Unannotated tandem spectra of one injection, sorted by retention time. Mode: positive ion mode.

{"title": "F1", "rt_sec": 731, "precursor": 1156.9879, "mz_values": [1157.0013,1154.3217,1076.7639,1045.2179,975.2814,770.8907,728.6609,566.8747,498.9052,496.5697,496.4767,495.5704,494.6605,494.5640,447.8944,379.0454,297.1067,242.9524,231.9359,226.9774,226.9484,158.9642], "intensity_values": [149,76,64,59,66,59,78,84,73,145,74,348,58,1000,62,66,61,73,69,61,237,57]}

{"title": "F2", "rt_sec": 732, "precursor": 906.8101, "mz_values": [904.5712,903.5656,808.2228,771.8888,770.8488,711.1487,703.8720,702.8629,685.4380,636.8961,635.8770,634.8757,632.2597,631.2505,566.8873,498.8998,430.9142,362.9238,294.9314,241.1760,226.9520,158.9621], "intensity_values": [229,250,119,132,478,125,142,474,117,110,163,548,113,151,197,467,321,310,113,183,1000,223]}

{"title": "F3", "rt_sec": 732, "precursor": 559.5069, "mz_values": [557.5749,557.4904,557.4286,557.3442,556.3398,555.8799,494.1385,489.4850,430.9167,415.2301,394.9024,354.8906,352.8978,349.8010,326.8943,322.3553,294.9464,242.2799,217.0746,216.9192,184.8892,134.9990], "intensity_values": [630,698,767,520,602,767,520,726,726,548,507,1000,575,534,561,493,507,589,657,726,493,616]}

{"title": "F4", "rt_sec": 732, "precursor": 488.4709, "mz_values": [488.4778,486.5113,486.2873,485.2829,451.2530,450.2982,423.2158,413.2617,354.8134,353.0464,309.1001,294.9532,289.2058,226.9548,172.1165,158.9625,140.9615,104.9937], "intensity_values": [1000,99,60,110,56,68,54,59,60,60,57,54,63,94,71,88,63,63]}

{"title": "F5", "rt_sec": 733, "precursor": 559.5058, "mz_values": [557.5377,557.4366,557.3831,556.5862,533.5881,529.8164,529.2990,526.8137,499.2565,425.1381,359.0203,354.8914,353.0877,352.8969,341.2052,330.8495,288.9218,282.3001,227.9469,226.9514,216.9253,158.9649], "intensity_values": [367,373,478,360,286,286,292,273,261,304,280,304,441,273,286,280,472,267,336,1000,273,528]}

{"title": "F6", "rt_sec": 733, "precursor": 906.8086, "mz_values": [905.0229,904.7057,904.5612,903.5629,838.8289,770.8482,702.8741,634.8757,631.2598,626.2880,566.8862,537.2211,513.2254,498.9006,430.9123,362.9249,294.9378,260.9282,245.0975,226.9516,158.9644,117.0476], "intensity_values": [74,60,102,167,93,243,94,235,75,69,70,107,66,74,220,185,152,59,111,1000,57,59]}

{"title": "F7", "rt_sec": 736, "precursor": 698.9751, "mz_values": [698.9801,696.6423,677.7841,669.4805,634.9401,634.8746,634.5891,566.8877,498.8972,472.9266,459.7772,431.0829,430.9142,363.9387,362.9277,343.1452,312.2992,309.2823,294.9398,287.0038,226.9521,158.9663], "intensity_values": [133,122,63,71,60,93,62,422,218,65,65,82,484,58,234,60,104,59,78,77,1000,120]}

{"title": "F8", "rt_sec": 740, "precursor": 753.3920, "mz_values": [749.5028,712.3818,711.3849,710.3821,709.3736,688.1277,686.4290,685.4427,573.5516,498.8968,494.5726,456.8378,447.9339,430.9167,390.9819,362.9361,352.8374,226.9525,175.9572,160.9653,158.9719,146.1231], "intensity_values": [174,361,940,692,1000,157,201,151,154,214,191,227,147,184,211,191,177,298,144,147,151,174]}

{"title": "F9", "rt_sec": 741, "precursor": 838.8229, "mz_values": [835.2327,771.8671,770.8450,703.8655,702.8625,634.8782,585.4677,567.8848,566.8849,559.4566,498.9030,430.9105,362.9268,339.0402,298.9622,294.9397,260.0772,242.9279,227.9511,226.9515,173.0787,158.9626], "intensity_values": [76,74,110,96,380,145,110,104,346,72,172,268,223,76,63,148,67,70,64,1000,80,147]}

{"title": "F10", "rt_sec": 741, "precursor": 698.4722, "mz_values": [698.4824,696.6554,696.5700,695.5322,669.5068,666.4090,664.9612,634.8696,630.0956,566.8864,528.9560,431.9312,430.9171,361.9979,321.9627,311.2953,309.2894,294.9396,228.9877,227.9657,226.9522,158.9633], "intensity_values": [326,95,87,87,83,99,114,185,90,302,92,83,284,97,90,104,111,154,83,97,1000,508]}

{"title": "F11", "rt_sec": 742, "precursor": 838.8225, "mz_values": [836.0301,770.8513,702.8636,635.8813,634.8769,567.9039,566.8888,538.6013,498.8993,431.9134,430.9174,410.1411,362.9257,294.9418,283.2603,227.9547,226.9896,226.9516,177.1336,159.9746,158.9634,45.9921], "intensity_values": [74,103,254,130,211,82,300,62,130,60,251,60,195,196,64,99,75,1000,59,62,213,77]}

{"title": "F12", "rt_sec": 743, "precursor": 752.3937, "mz_values": [749.5117,748.8540,716.9454,712.4555,712.3830,711.3817,710.3866,709.3795,694.3515,686.4467,685.4329,629.3416,512.9102,509.5896,508.5704,431.8980,429.3337,354.9149,338.3407,290.2358,226.9515,158.9616], "intensity_values": [150,160,119,117,482,694,461,1000,160,177,169,112,122,136,107,122,107,115,115,126,303,146]}

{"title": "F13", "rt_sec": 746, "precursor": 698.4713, "mz_values": [696.6489,695.9589,669.4637,634.8762,566.8839,560.1109,528.2558,498.8998,431.9228,430.9103,422.8863,362.9270,317.9015,317.0576,312.2998,311.2906,310.2805,294.9394,271.9060,226.9518,158.9616,105.0713], "intensity_values": [234,84,98,138,311,86,88,192,104,491,118,128,92,92,102,218,92,128,136,1000,100,82]}

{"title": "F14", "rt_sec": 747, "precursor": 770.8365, "mz_values": [767.6080,767.5551,694.8257,641.1097,635.8750,634.8803,566.8849,500.9213,499.9113,499.0490,498.9027,447.8993,432.9166,431.9158,430.9142,362.9283,294.9367,266.9795,226.9511,159.9707,158.9637,92.0706], "intensity_values": [74,73,73,76,84,212,428,71,102,86,347,73,79,115,646,483,99,69,1000,79,540,105]}

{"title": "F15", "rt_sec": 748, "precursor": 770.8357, "mz_values": [767.6281,719.8578,703.6923,702.8570,643.1044,635.8878,634.8724,599.3753,566.8901,524.4941,499.9026,498.9013,438.1653,430.9111,426.6620,362.9256,270.9944,234.2817,226.9515,158.9633,112.1126,108.0798], "intensity_values": [63,55,50,196,53,73,534,55,551,50,65,994,69,897,47,648,61,47,1000,212,63,50]}

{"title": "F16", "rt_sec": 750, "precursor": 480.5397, "mz_values": [478.7827,478.5266,478.4039,477.4251,477.2251,447.2889,393.2044,364.3910,345.0168,343.3371,343.1260,342.8543,310.2386,276.9498,256.3014,254.2790,254.1362,249.1393,243.9402,184.8895,158.9620,122.1001], "intensity_values": [531,716,519,568,519,642,506,593,543,519,654,741,494,568,876,494,691,642,1000,605,506,506]}

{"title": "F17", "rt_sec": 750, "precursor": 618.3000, "mz_values": [615.6370,583.4016,579.2845,578.2873,577.2846,562.2552,523.2275,522.2263,521.2203,335.0679,333.0695,318.0543,317.0556,316.0635,315.0572,309.3350,288.1142,270.9751,231.0431,226.9532,168.8430,162.0148], "intensity_values": [81,86,541,378,882,86,187,273,780,454,701,94,549,212,1000,90,100,90,79,204,95,78]}

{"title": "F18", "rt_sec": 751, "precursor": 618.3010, "mz_values": [618.2950,584.3699,580.2762,579.2758,578.2780,577.2747,562.2401,524.2157,523.2140,522.2154,521.2166,356.0755,336.0602,335.0585,334.0634,333.0625,318.0449,317.0486,316.0504,315.0503,299.0201,226.9458], "intensity_values": [102,67,182,737,626,1000,187,137,510,308,984,59,72,219,91,523,72,233,94,624,92,145]}

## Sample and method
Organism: Cyanobacteria
Acquired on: maXis
Preparation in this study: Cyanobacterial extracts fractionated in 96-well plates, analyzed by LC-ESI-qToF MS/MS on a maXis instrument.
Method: LC-ESI-qToF MS/MS, maXis
Study: Cyanobacteria
